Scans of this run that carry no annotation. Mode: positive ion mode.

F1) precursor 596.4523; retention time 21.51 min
No. mz RelativeIntensity
1 579.4301 165
2 485.4160 202
3 465.4781 999
4 366.3871 258
5 365.2590 205
6 313.3690 456
7 142.0800 334
8 123.0871 230
9 95.0700 232
10 81.0051 424

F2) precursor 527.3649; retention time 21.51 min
No. mz RelativeIntensity
1 510.3430 14
2 479.1520 26
3 472.0150 21
4 471.3091 999
5 416.0421 15
6 415.2831 492
7 359.4190 18
8 359.0531 48
9 133.1280 17
10 104.1390 15

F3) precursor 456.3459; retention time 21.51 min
No. mz RelativeIntensity
1 401.3250 95
2 315.2740 999
3 314.3540 244
4 74.0520 11
5 61.9590 22
6 56.9390 12

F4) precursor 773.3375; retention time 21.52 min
No. mz RelativeIntensity
1 756.5560 580
2 756.2220 510
3 491.1340 227
4 317.2960 331
5 316.3130 533
6 315.2240 297
7 314.2980 903
8 239.0121 205
9 225.1450 210
10 184.0150 999

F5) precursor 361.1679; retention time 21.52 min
No. mz RelativeIntensity
1 334.2380 153
2 296.0650 233
3 295.0830 142
4 280.0050 414
5 229.9910 999
6 229.0110 872
7 215.0760 158
8 214.0730 275
9 212.9460 155
10 198.0371 221

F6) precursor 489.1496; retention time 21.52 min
No. mz RelativeIntensity
1 471.4410 205
2 433.2480 907
3 419.2170 109
4 418.8740 165
5 411.1400 409
6 400.8460 143
7 377.2050 999
8 321.1720 104
9 123.1120 360
10 105.0551 534

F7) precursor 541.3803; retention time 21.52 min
No. mz RelativeIntensity
1 541.3830 228
2 485.3830 999
3 484.9541 39
4 429.2770 231
5 373.2390 23

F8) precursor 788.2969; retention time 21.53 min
No. mz RelativeIntensity
1 771.4380 390
2 315.3611 999
3 314.3250 599
4 310.3151 537
5 267.2480 319
6 184.0430 130
7 142.0461 251
8 109.1041 84
9 95.1020 128
10 81.0341 161

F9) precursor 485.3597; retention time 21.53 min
No. mz RelativeIntensity
1 485.3600 999
2 467.4601 7
3 429.2530 469
4 385.2610 7
5 373.1900 103
6 317.0150 16
7 284.3021 7
8 202.0580 11
9 184.0710 18
10 56.9100 11

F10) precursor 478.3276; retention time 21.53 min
No. mz RelativeIntensity
1 371.1121 999
2 300.9880 598
3 297.0270 945
4 241.0880 632
5 240.1510 665
6 239.1340 929
7 225.1120 822
8 222.9991 562
9 221.1971 601
10 149.0851 549

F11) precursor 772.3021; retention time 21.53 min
No. mz RelativeIntensity
1 534.0370 231
2 490.0450 630
3 316.2850 999
4 315.3481 878
5 314.2971 351
6 294.3460 130
7 268.2980 168
8 239.0621 135
9 184.0760 368
10 97.0731 102

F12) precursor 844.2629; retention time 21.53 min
No. mz RelativeIntensity
1 661.5890 91
2 589.8610 128
3 572.1141 112
4 268.0950 98
5 249.0911 131
6 184.0141 999
7 141.8760 88
8 119.0600 233
9 80.9661 99
10 74.0150 226

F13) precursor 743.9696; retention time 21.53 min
No. mz RelativeIntensity
1 621.0850 400
2 620.7780 235
3 538.9500 999
4 511.7581 515
5 496.9250 640
6 489.9280 328
7 469.9380 249
8 455.0100 454
9 427.7080 299
10 412.6900 416

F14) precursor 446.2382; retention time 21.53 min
No. mz RelativeIntensity
1 360.0240 999
2 359.0050 421
3 204.1270 352
4 203.0721 384
5 165.0900 290
6 149.0150 282
7 139.0690 407
8 99.0151 976
9 73.0510 284
10 56.9390 288

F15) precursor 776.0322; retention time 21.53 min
No. mz RelativeIntensity
1 717.0220 971
2 592.8850 354
3 579.9040 476
4 565.9241 324
5 543.8860 545
6 515.8990 383
7 511.9330 999
8 469.7880 811
9 427.8250 487
10 356.0580 361

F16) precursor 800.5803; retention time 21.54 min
No. mz RelativeIntensity
1 800.5850 202
2 741.5040 105
3 672.6990 29
4 617.5030 328
5 600.2460 450
6 599.8521 304
7 184.0600 999
8 146.9690 80
9 137.9220 29
10 86.1030 50

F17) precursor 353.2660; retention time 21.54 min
No. mz RelativeIntensity
1 297.2170 320
2 241.1380 450
3 185.0500 270
4 98.9370 218
5 97.0850 128
6 83.0891 220
7 81.0750 138
8 71.0480 167
9 69.0370 570
10 56.9171 999

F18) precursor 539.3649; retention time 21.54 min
No. mz RelativeIntensity
1 503.4431 13
2 483.3540 999
3 427.3210 139
4 426.9460 18
5 371.1761 15
6 301.0850 11

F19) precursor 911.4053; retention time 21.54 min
No. mz RelativeIntensity
1 697.3420 58
2 680.6970 58
3 467.2941 65
4 439.1350 118
5 399.0881 60
6 369.0221 83
7 356.9641 59
8 284.9731 70
9 142.1260 999
10 88.0550 178

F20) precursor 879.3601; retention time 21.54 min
No. mz RelativeIntensity
1 415.1930 107
2 368.1930 96
3 283.0920 482
4 265.3350 134
5 185.1861 125
6 184.0361 999
7 141.9870 100
8 129.9980 156
9 102.1240 285
10 73.9800 823

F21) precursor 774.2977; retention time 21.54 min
No. mz RelativeIntensity
1 576.9570 154
2 540.9330 220
3 509.1530 152
4 508.8290 328
5 466.8700 213
6 424.6740 157
7 315.3620 194
8 239.0890 164
9 221.1260 150
10 184.0690 999

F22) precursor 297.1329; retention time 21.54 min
No. mz RelativeIntensity
1 241.0770 222
2 227.0300 999
3 226.0530 213
4 224.9960 346
5 91.0790 214
6 83.0960 146
7 73.0311 246
8 69.0900 214
9 56.9791 681
10 54.9110 203

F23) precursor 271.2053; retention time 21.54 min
No. mz RelativeIntensity
1 228.9591 641
2 211.1070 506
3 159.0050 564
4 147.0741 825
5 142.0770 999
6 130.1120 499
7 109.1460 631
8 95.1311 505
9 88.0410 522
10 56.9560 823

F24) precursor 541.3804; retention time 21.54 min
No. mz RelativeIntensity
1 486.3710 999
2 485.4030 137
3 483.2570 10
4 430.3061 182
5 429.3130 49
6 374.2501 12

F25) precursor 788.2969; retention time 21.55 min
No. mz RelativeIntensity
1 316.3540 272
2 315.3820 308
3 314.2701 150
4 311.3590 986
5 310.2721 588
6 268.2360 999
7 267.2470 719
8 184.0101 332
9 142.0750 179
10 95.1011 213

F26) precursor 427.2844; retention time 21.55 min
No. mz RelativeIntensity
1 341.2550 51
2 203.9020 23
3 203.0910 999
4 185.1071 244
5 149.1501 29
6 139.1550 282
7 97.0940 31
8 81.0390 33
9 71.0441 150
10 57.0171 127

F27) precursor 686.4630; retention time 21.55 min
No. mz RelativeIntensity
1 571.6021 416
2 517.3330 102
3 430.2271 57
4 358.9881 78
5 356.8960 70
6 355.2320 64
7 250.1101 102
8 184.0121 192
9 133.0811 999
10 111.0770 78

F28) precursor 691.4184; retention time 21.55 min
No. mz RelativeIntensity
1 567.4460 77
2 545.5840 24
3 231.2010 999
4 230.1801 647
5 185.0340 64
6 184.1261 376
7 146.9281 36
8 118.9160 18
9 104.0490 33
10 84.9830 18

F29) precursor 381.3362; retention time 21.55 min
No. mz RelativeIntensity
1 129.0130 458
2 110.9670 999
3 109.1260 283
4 101.0301 872
5 97.1300 392
6 83.0160 495
7 81.0490 286
8 68.9891 431
9 56.9851 339
10 54.9631 329

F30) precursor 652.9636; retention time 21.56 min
No. mz RelativeIntensity
1 637.3430 357
2 586.0010 230
3 581.3541 609
4 553.8881 999
5 526.8320 332
6 512.0720 273
7 511.7560 162
8 485.0030 120
9 469.8770 397
10 357.8370 145

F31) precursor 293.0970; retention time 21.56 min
No. mz RelativeIntensity
1 197.0571 212
2 148.9341 250
3 123.0011 999
4 109.1001 75
5 101.1090 484
6 95.0110 53
7 81.0270 59
8 71.0430 77
9 68.9761 69
10 56.9280 112

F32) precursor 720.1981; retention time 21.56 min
No. mz RelativeIntensity
1 466.2480 29
2 465.2760 26
3 198.1710 16
4 196.1710 299
5 185.0650 201
6 184.1030 999
7 140.0820 35
8 126.0471 28
9 112.1201 25
10 86.1011 35

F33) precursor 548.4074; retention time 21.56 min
No. mz RelativeIntensity
1 530.3491 633
2 513.4000 122
3 492.2610 138
4 488.2901 192
5 474.3550 128
6 394.4610 999
7 376.3890 994
8 183.9490 412
9 104.0880 172
10 102.1111 312

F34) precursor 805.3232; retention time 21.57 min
No. mz RelativeIntensity
1 310.2960 869
2 292.3280 48
3 267.3000 999
4 266.2271 46
5 197.1611 114
6 185.0490 48
7 184.0990 251
8 109.0350 43
9 95.0601 60
10 81.0160 32

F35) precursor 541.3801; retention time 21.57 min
No. mz RelativeIntensity
1 488.1190 20
2 487.3401 999
3 486.7440 27
4 486.2730 206
5 485.3680 18
6 431.3020 191
7 430.2390 99
8 336.2581 62
9 335.1970 36
10 184.0180 17

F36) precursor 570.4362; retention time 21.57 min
No. mz RelativeIntensity
1 356.3531 395
2 288.1280 332
3 283.2940 999
4 272.2491 129
5 256.1041 198
6 124.0281 496
7 123.0520 152
8 95.0100 131
9 81.0741 112
10 70.9980 109

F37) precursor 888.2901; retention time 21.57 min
No. mz RelativeIntensity
1 315.2680 120
2 314.2701 121
3 310.3281 999
4 267.2940 142
5 141.0571 131
6 123.1640 99
7 109.0370 62
8 97.0690 64
9 95.0571 77
10 81.1040 99

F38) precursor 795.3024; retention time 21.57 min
No. mz RelativeIntensity
1 777.6370 145
2 577.5820 140
3 534.0590 472
4 516.1021 155
5 490.0811 999
6 209.9241 158
7 185.0180 210
8 184.0831 755
9 85.1180 256
10 70.9770 296

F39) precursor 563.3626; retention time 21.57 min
No. mz RelativeIntensity
1 545.4910 47
2 507.3740 584
3 451.3420 999
4 450.8970 22
5 395.4081 31
6 395.0640 89
7 393.0670 40
8 196.9820 24
9 184.0580 33
10 132.9911 42

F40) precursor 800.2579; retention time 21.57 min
No. mz RelativeIntensity
1 742.4820 41
2 618.5290 196
3 601.1110 762
4 600.0880 627
5 572.1730 46
6 570.9470 44
7 184.0361 999
8 146.9321 34
9 137.9370 38
10 95.0530 43

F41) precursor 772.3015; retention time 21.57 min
No. mz RelativeIntensity
1 535.0260 248
2 533.9990 378
3 491.0110 827
4 489.9990 999
5 295.2300 199
6 269.2710 304
7 184.1030 187
8 97.0731 200
9 83.0051 213
10 69.0531 228

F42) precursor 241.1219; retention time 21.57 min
No. mz RelativeIntensity
1 223.0070 163
2 184.9790 260
3 157.0700 110
4 109.1250 153
5 97.0880 136
6 95.0471 116
7 83.0910 202
8 69.0360 185
9 56.9871 999
10 54.9700 147

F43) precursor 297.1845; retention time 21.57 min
No. mz RelativeIntensity
1 282.9720 169
2 241.1120 161
3 227.0560 999
4 225.9730 147
5 225.0121 347
6 91.0470 195
7 73.0191 198
8 69.0160 158
9 56.9330 599
10 54.9761 154

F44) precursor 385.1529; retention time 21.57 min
No. mz RelativeIntensity
1 331.1501 393
2 301.0860 297
3 241.0620 448
4 239.0730 273
5 227.0031 999
6 225.9890 273
7 225.0520 611
8 223.0741 373
9 221.0590 279
10 148.9910 310

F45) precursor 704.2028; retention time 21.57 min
No. mz RelativeIntensity
1 563.4560 246
2 226.2010 999
3 208.1290 756
4 183.9940 636
5 109.1270 759
6 97.0441 111
7 95.0840 579
8 83.0430 139
9 81.0420 195
10 66.9690 143

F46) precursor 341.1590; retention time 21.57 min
No. mz RelativeIntensity
1 325.0640 321
2 257.0911 187
3 201.0290 132
4 99.0120 999
5 91.0670 816
6 81.0741 133
7 73.0120 995
8 71.0751 130
9 57.0101 331
10 54.8931 135

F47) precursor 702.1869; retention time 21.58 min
No. mz RelativeIntensity
1 355.3071 79
2 354.9960 103
3 224.0821 141
4 223.1210 105
5 206.1360 343
6 189.1020 86
7 184.1130 999
8 163.1901 108
9 121.0480 88
10 81.0340 158

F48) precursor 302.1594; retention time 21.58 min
No. mz RelativeIntensity
1 302.1630 320
2 283.9760 48
3 212.9721 125
4 162.9620 37
5 141.1151 42
6 101.9581 92
7 99.0960 999
8 81.0590 52
9 57.0610 47
10 54.9031 98

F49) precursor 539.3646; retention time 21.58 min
No. mz RelativeIntensity
1 484.3080 945
2 483.3090 129
3 428.2440 136
4 427.1610 41
5 366.3391 54
6 340.3310 999
7 300.2280 28
8 283.1630 125
9 133.0940 32
10 123.1291 165

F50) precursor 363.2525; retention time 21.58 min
No. mz RelativeIntensity
1 307.0680 238
2 251.0760 552
3 202.0821 84
4 148.9790 999
5 143.0691 58
6 123.0981 102
7 95.1111 65
8 83.1011 71
9 81.0750 78
10 57.0191 436

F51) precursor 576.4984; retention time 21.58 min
No. mz RelativeIntensity
1 559.5080 152
2 558.5130 66
3 520.3021 999
4 519.1951 95
5 464.2210 345
6 279.2180 211
7 184.0941 207
8 109.1290 64
9 95.0460 108
10 81.0591 101

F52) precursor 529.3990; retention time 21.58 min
No. mz RelativeIntensity
1 511.3860 189
2 473.2671 43
3 452.2331 15
4 417.2151 42
5 346.3741 22
6 258.0391 22
7 184.1001 999
8 104.0471 752
9 102.0440 27
10 60.0411 19

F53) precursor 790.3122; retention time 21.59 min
No. mz RelativeIntensity
1 773.3530 700
2 535.1190 383
3 491.0020 659
4 490.0810 999
5 295.2931 255
6 269.2940 443
7 184.0590 381
8 97.0751 260
9 83.1120 210
10 69.0500 223

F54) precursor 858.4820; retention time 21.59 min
No. mz RelativeIntensity
1 429.2010 902
2 428.2660 538
3 427.2650 261
4 280.9691 65
5 184.0480 78
6 133.0420 65
7 129.0630 65
8 120.1131 168
9 119.1140 999
10 111.0520 70

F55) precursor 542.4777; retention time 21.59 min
No. mz RelativeIntensity
1 486.3460 999
2 485.3930 144
3 483.3330 11
4 430.3140 226
5 429.2820 64
6 374.2430 21
7 373.1820 14
8 353.2900 18
9 335.3200 164
10 317.2570 26

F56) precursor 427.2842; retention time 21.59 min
No. mz RelativeIntensity
1 299.1180 50
2 243.1221 334
3 204.1071 58
4 203.1521 100
5 187.0950 999
6 185.1720 28
7 139.1171 30
8 91.0881 81
9 73.0220 84
10 57.0271 61

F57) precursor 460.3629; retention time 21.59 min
No. mz RelativeIntensity
1 405.2201 615
2 384.4001 999
3 301.0770 182
4 238.9590 185
5 227.0370 300
6 221.1040 192
7 167.0510 205
8 159.9700 196
9 159.0270 556
10 149.0340 297

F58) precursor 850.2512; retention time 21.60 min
No. mz RelativeIntensity
1 667.4460 368
2 573.4260 276
3 428.9910 300
4 371.1100 211
5 358.8990 445
6 355.1630 999
7 299.1070 407
8 223.1780 278
9 184.1230 787
10 91.0030 259

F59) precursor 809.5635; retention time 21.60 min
No. mz RelativeIntensity
1 774.3271 86
2 750.6510 64
3 749.5600 48
4 658.2780 40
5 535.0310 99
6 222.0451 42
7 186.0001 103
8 185.0510 311
9 184.0900 999
10 86.0761 84

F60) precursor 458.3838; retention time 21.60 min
No. mz RelativeIntensity
1 402.4091 184
2 316.3130 144
3 308.2050 474
4 203.0810 466
5 199.0201 295
6 181.0721 406
7 153.0090 187
8 133.0291 148
9 127.1230 999
10 109.0790 327

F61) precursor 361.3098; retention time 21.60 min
No. mz RelativeIntensity
1 343.2180 301
2 305.1591 794
3 287.2071 439
4 278.9970 286
5 228.9801 999
6 185.1350 342
7 121.0040 272
8 109.0321 364
9 81.0921 308
10 57.0210 309

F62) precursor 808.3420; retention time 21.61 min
No. mz RelativeIntensity
1 773.3970 176
2 663.5740 26
3 535.0470 41
4 533.9910 49
5 491.0150 33
6 490.0020 64
7 186.1090 68
8 185.0540 151
9 184.0901 999
10 86.0340 42

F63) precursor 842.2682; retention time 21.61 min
No. mz RelativeIntensity
1 824.3890 107
2 628.2040 182
3 627.8640 144
4 571.9180 220
5 428.2830 174
6 427.3241 180
7 183.9631 230
8 124.9900 123
9 120.0511 148
10 119.0551 999

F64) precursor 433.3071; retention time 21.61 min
No. mz RelativeIntensity
1 167.0661 999
2 151.0760 467
3 149.0150 403
4 119.0340 506
5 111.0881 353
6 97.1090 432
7 83.1120 346
8 71.0950 505
9 68.9840 363
10 56.9540 426

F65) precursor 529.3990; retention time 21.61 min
No. mz RelativeIntensity
1 512.3771 347
2 474.2430 144
3 418.2340 117
4 369.2780 151
5 347.2840 44
6 185.0350 314
7 184.0211 999
8 105.0790 167
9 104.0790 917
10 95.0890 34

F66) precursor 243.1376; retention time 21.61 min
No. mz RelativeIntensity
1 187.0880 999
2 169.0230 400
3 149.0370 66
4 141.0560 82
5 113.0300 114
6 109.0970 84
7 102.0800 104
8 81.0431 98
9 56.9531 858
10 54.8941 175

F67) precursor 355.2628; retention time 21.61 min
No. mz RelativeIntensity
1 285.0020 122
2 268.9750 19
3 267.0710 16
4 249.1270 21
5 243.1201 27
6 187.1301 999
7 123.1271 10
8 91.0551 85
9 73.0721 96
10 56.9790 198

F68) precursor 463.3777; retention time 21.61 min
No. mz RelativeIntensity
1 463.3780 999
2 445.4011 224
3 430.0970 155
4 407.2340 364
5 403.3150 89
6 360.0510 363
7 358.9520 100
8 351.1830 92
9 177.1040 225
10 167.0070 69

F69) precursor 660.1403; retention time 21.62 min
No. mz RelativeIntensity
1 617.8940 653
2 535.9091 677
3 533.9320 276
4 508.7660 297
5 490.0120 335
6 184.0710 888
7 182.1180 999
8 121.1571 307
9 98.0280 349
10 82.9980 392

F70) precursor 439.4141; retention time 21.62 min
No. mz RelativeIntensity
1 383.1501 999
2 379.6861 58
3 379.2280 184
4 341.2510 170
5 327.1910 881
6 109.0161 88
7 97.0160 74
8 95.0940 98
9 83.1011 62
10 56.9720 138

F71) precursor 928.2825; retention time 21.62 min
No. mz RelativeIntensity
1 784.4270 329
2 783.9850 999
3 712.0580 194
4 656.6920 185
5 485.1940 147
6 449.4050 156
7 427.3350 203
8 222.2580 184
9 123.1211 150
10 88.0871 471

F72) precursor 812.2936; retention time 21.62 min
No. mz RelativeIntensity
1 733.4080 78
2 650.6321 93
3 617.4560 95
4 614.2270 97
5 497.4210 77
6 487.4621 151
7 366.4231 84
8 184.0950 999
9 125.1500 107
10 80.9290 99

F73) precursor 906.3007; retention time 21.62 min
No. mz RelativeIntensity
1 429.1670 613
2 415.1711 211
3 358.9510 526
4 355.0251 999
5 299.0790 488
6 284.9040 232
7 238.9291 422
8 224.9350 294
9 221.0250 261
10 184.0060 496

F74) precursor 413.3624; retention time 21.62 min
No. mz RelativeIntensity
1 301.2390 999
2 188.9680 226
3 171.0300 342
4 143.0891 552
5 128.9321 78
6 119.0861 74
7 111.0651 120
8 97.0930 142
9 70.9960 237
10 56.9120 136

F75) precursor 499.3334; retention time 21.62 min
No. mz RelativeIntensity
1 481.3650 15
2 446.4460 15
3 443.2870 999
4 439.5121 22
5 387.2390 256
6 186.0751 17
7 184.0211 21
8 123.0291 18
9 88.0690 26
10 81.0090 30

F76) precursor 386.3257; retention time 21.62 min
No. mz RelativeIntensity
1 299.9741 351
2 296.0421 231
3 240.0701 366
4 239.0790 417
5 226.0110 870
6 225.0790 999
7 222.1050 422
8 221.0700 229
9 91.0431 405
10 73.0330 709

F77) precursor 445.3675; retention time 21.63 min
No. mz RelativeIntensity
1 428.3690 106
2 360.0410 326
3 359.0070 125
4 204.0880 194
5 203.0180 160
6 149.1220 116
7 138.9771 199
8 99.0461 999
9 72.9950 130
10 57.0461 116

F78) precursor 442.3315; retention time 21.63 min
No. mz RelativeIntensity
1 442.3250 999
2 369.2321 313
3 335.2380 91
4 313.1480 542
5 259.1710 91
6 257.0520 78
7 123.0820 77
8 102.0890 72
9 100.0830 67
10 99.0620 105

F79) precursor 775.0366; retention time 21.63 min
No. mz RelativeIntensity
1 715.0421 386
2 605.0471 632
3 590.7900 356
4 577.9180 413
5 513.7500 999
6 510.0941 593
7 509.7231 454
8 467.7851 771
9 425.7461 481
10 383.7120 449

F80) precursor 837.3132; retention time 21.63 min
No. mz RelativeIntensity
1 768.4780 131
2 557.2080 109
3 356.9020 97
4 300.0890 133
5 299.2041 105
6 265.2650 999
7 184.0321 219
8 182.0940 156
9 112.1021 101
10 97.0451 129

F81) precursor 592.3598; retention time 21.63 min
No. mz RelativeIntensity
1 575.2921 71
2 519.3441 133
3 314.3000 156
4 297.0500 355
5 279.0520 569
6 259.0640 626
7 239.1100 183
8 219.0371 109
9 184.0580 740
10 104.1031 999

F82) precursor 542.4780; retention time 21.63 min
No. mz RelativeIntensity
1 525.4980 22
2 487.3620 999
3 486.3470 272
4 431.7170 24
5 431.2961 205
6 430.2970 110
7 375.1851 21
8 336.3611 106
9 335.2600 40
10 318.2971 19

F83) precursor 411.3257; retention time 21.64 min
No. mz RelativeIntensity
1 393.3481 64
2 327.0421 54
3 243.2270 93
4 187.1561 999
5 109.0270 73
6 95.0471 109
7 85.0870 55
8 74.0250 69
9 71.0851 55
10 57.0101 162

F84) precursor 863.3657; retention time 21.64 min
No. mz RelativeIntensity
1 772.3070 192
2 717.8030 132
3 624.8040 166
4 468.7970 173
5 357.0360 147
6 139.9770 224
7 119.0720 151
8 104.0610 129
9 80.9670 129
10 74.0421 999

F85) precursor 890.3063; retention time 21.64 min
No. mz RelativeIntensity
1 872.3980 601
2 746.2671 236
3 634.3011 642
4 590.0850 999
5 589.7600 571
6 312.2190 237
7 294.2170 549
8 103.1430 251
9 102.1190 953
10 82.9601 435

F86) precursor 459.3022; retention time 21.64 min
No. mz RelativeIntensity
1 403.2880 999
2 347.1981 288
3 298.9701 39
4 295.0880 16
5 291.0981 59
6 239.0990 43
7 225.1021 57
8 221.0990 33
9 167.0220 20
10 149.0950 30

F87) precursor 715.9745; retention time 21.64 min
No. mz RelativeIntensity
1 606.0491 539
2 578.8420 645
3 514.9080 480
4 510.8751 955
5 483.8980 425
6 468.9680 562
7 441.7531 362
8 426.8620 999
9 399.6780 395
10 384.7320 883

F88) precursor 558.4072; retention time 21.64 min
No. mz RelativeIntensity
1 541.4580 963
2 540.7770 67
3 523.3760 44
4 502.2040 45
5 485.3571 999
6 429.2120 90
7 397.2591 128
8 369.2020 49
9 353.3980 44
10 99.1000 59

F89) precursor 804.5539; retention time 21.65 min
No. mz RelativeIntensity
1 310.2170 607
2 267.2461 603
3 266.2681 37
4 197.2070 65
5 185.0791 145
6 184.1151 999
7 142.0720 23
8 123.1220 29
9 97.0800 27
10 95.0620 32

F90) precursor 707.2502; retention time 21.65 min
No. mz RelativeIntensity
1 690.1800 218
2 427.2581 304
3 413.0820 47
4 368.3910 40
5 297.0300 38
6 230.1010 999
7 184.0750 85
8 183.2241 65
9 182.1781 65
10 119.0790 63

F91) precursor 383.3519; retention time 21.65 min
No. mz RelativeIntensity
1 327.0960 999
2 159.0141 90
3 123.0691 105
4 109.1131 118
5 97.1271 96
6 95.0960 388
7 85.0620 249
8 81.0080 187
9 67.0030 136
10 56.9720 325

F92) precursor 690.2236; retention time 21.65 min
No. mz RelativeIntensity
1 649.8921 23
2 630.9391 36
3 548.9910 56
4 369.7001 23
5 368.2860 28
6 231.1980 999
7 230.1631 735
8 184.9520 38
9 184.0150 269
10 71.0091 25

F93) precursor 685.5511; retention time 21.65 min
No. mz RelativeIntensity
1 570.5970 999
2 430.0830 66
3 363.1941 46
4 360.1330 72
5 359.0330 56
6 355.0830 44
7 225.2010 33
8 221.0541 39
9 211.0871 38
10 184.1400 136

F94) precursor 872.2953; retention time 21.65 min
No. mz RelativeIntensity
1 828.2180 87
2 634.0190 106
3 590.0980 999
4 268.2810 205
5 238.2340 57
6 184.0870 63
7 97.0610 130
8 85.0660 79
9 83.0590 64
10 74.0020 61

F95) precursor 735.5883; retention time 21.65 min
No. mz RelativeIntensity
1 735.5790 562
2 394.1500 18
3 368.3881 999
4 311.6880 23
5 311.3210 70
6 286.1200 26
7 184.1400 161
8 168.0491 24
9 123.1660 86
10 102.0730 27

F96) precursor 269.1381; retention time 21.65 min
No. mz RelativeIntensity
1 253.0891 119
2 228.2190 177
3 158.1070 499
4 100.0080 530
5 99.0220 999
6 81.0921 136
7 70.9820 548
8 56.9550 904
9 55.9071 179
10 54.9400 546

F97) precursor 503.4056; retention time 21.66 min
No. mz RelativeIntensity
1 485.4190 243
2 447.2410 999
3 391.2420 754
4 335.1200 248
5 299.0720 464
6 166.9930 222
7 164.9310 261
8 85.1161 913
9 69.0410 426
10 56.8971 461

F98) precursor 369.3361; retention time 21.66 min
No. mz RelativeIntensity
1 327.1350 229
2 298.9750 999
3 283.0260 75
4 281.0670 202
5 225.0710 86
6 167.0150 858
7 149.0060 925
8 91.0880 61
9 72.9891 68
10 56.9471 53

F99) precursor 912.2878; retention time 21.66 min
No. mz RelativeIntensity
1 652.5521 327
2 644.5400 999
3 638.3220 306
4 618.9990 329
5 605.9450 481
6 524.1910 315
7 470.2720 307
8 356.1450 365
9 355.1410 559
10 261.1260 452

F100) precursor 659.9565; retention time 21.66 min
No. mz RelativeIntensity
1 617.8860 697
2 535.9221 901
3 508.9341 999
4 493.8730 729
5 490.0900 368
6 466.8720 251
7 451.7550 749
8 424.7160 336
9 409.6930 439
10 353.7061 299

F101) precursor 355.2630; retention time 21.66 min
No. mz RelativeIntensity
1 285.9871 882
2 285.0270 277
3 270.0380 153
4 188.1280 999
5 187.0710 983
6 91.0590 423
7 74.0851 184
8 72.9871 403
9 70.9460 156
10 57.0001 776

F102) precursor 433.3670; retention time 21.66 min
No. mz RelativeIntensity
1 167.0271 999
2 151.0710 375
3 119.0281 248
4 111.1121 317
5 97.0550 326
6 85.0831 277
7 83.0411 358
8 71.0960 419
9 68.9710 289
10 56.9871 422

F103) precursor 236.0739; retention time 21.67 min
No. mz RelativeIntensity
1 219.0860 999
2 180.1380 318
3 179.0891 224
4 141.0011 681
5 104.1220 112
6 95.0230 492
7 77.0501 128
8 58.0100 159
9 57.0391 456
10 55.9940 157

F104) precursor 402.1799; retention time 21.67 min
No. mz RelativeIntensity
1 347.1610 999
2 296.1190 39
3 291.1360 519
4 240.0641 33
5 239.1560 29
6 226.0520 45
7 225.0450 35
8 222.1350 28
9 98.9680 43
10 56.9610 58

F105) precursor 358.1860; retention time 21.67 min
No. mz RelativeIntensity
1 341.2300 95
2 303.1340 225
3 270.1990 124
4 205.2200 127
5 177.0461 151
6 164.9371 459
7 149.0530 144
8 100.0760 473
9 99.0580 999
10 57.0471 133

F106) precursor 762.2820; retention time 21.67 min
No. mz RelativeIntensity
1 744.3310 365
2 534.3480 86
3 533.9500 305
4 490.1291 999
5 266.2610 150
6 240.1920 177
7 184.0531 257
8 97.0980 116
9 83.0771 119
10 69.0181 135

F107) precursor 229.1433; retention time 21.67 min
No. mz RelativeIntensity
1 150.8620 41
2 115.0660 82
3 114.0871 128
4 108.0290 101
5 100.0731 999
6 95.1331 53
7 88.0730 62
8 72.9720 41
9 68.8920 146
10 56.9761 40

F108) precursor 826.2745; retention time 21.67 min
No. mz RelativeIntensity
1 808.6040 75
2 767.5670 122
3 762.1230 24
4 643.4771 539
5 621.5300 27
6 184.9910 21
7 184.1120 999
8 146.8870 126
9 93.0350 23
10 86.0940 87

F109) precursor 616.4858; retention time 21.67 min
No. mz RelativeIntensity
1 515.4290 973
2 469.2851 387
3 468.8011 528
4 459.2770 999
5 426.7480 477
6 403.2840 691
7 399.8051 636
8 384.8370 603
9 316.3741 346
10 142.0200 697

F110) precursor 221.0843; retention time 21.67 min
No. mz RelativeIntensity
1 208.8831 78
2 177.0840 99
3 149.0190 999
4 107.1140 57
5 93.1080 130
6 91.0210 233
7 74.9761 151
8 74.0790 56
9 73.1040 292
10 57.0290 53

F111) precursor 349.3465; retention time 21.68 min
No. mz RelativeIntensity
1 331.2520 335
2 293.1901 999
3 228.9270 301
4 149.0500 337
5 146.9930 912
6 123.0610 349
7 109.1330 295
8 95.1330 467
9 81.0440 306
10 71.0640 276

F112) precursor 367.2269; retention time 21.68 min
No. mz RelativeIntensity
1 349.3370 144
2 339.2131 52
3 311.1860 147
4 255.1100 58
5 243.9270 75
6 197.0361 999
7 97.0690 48
8 85.0361 52
9 58.9500 62
10 56.9381 129

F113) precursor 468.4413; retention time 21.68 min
No. mz RelativeIntensity
1 451.4051 208
2 385.0030 328
3 368.3490 999
4 356.7630 267
5 328.3150 309
6 311.3230 299
7 184.0040 326
8 154.1181 164
9 133.0910 169
10 104.0780 239

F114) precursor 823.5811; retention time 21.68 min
No. mz RelativeIntensity
1 640.6610 297
2 615.2781 202
3 599.3460 300
4 475.3180 562
5 469.2341 251
6 377.2551 204
7 303.9810 224
8 185.0591 257
9 184.0690 999
10 146.9610 426

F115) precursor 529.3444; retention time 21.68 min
No. mz RelativeIntensity
1 511.4510 180
2 473.2860 78
3 469.4140 19
4 417.2320 102
5 361.1281 31
6 257.9980 21
7 184.0331 999
8 104.1220 733
9 102.1210 40
10 86.0950 52

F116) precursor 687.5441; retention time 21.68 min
No. mz RelativeIntensity
1 469.1641 12
2 222.1991 11
3 210.1080 11
4 186.0340 140
5 185.0370 364
6 183.9960 999
7 124.9371 13
8 104.0540 20
9 86.0520 35

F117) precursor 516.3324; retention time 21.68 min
No. mz RelativeIntensity
1 460.3191 609
2 459.3670 77
3 404.2810 999
4 403.3420 334
5 348.2371 83
6 347.1910 56
7 102.0790 29

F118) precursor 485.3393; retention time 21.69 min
No. mz RelativeIntensity
1 467.4440 30
2 429.2560 999
3 373.1460 188
4 326.3551 22
5 317.2350 31
6 285.1550 23
7 201.9381 47
8 184.0700 41
9 123.0341 23
10 102.1001 37

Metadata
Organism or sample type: Homo sapiens
Instrument: Orbitrap Eclipse
Run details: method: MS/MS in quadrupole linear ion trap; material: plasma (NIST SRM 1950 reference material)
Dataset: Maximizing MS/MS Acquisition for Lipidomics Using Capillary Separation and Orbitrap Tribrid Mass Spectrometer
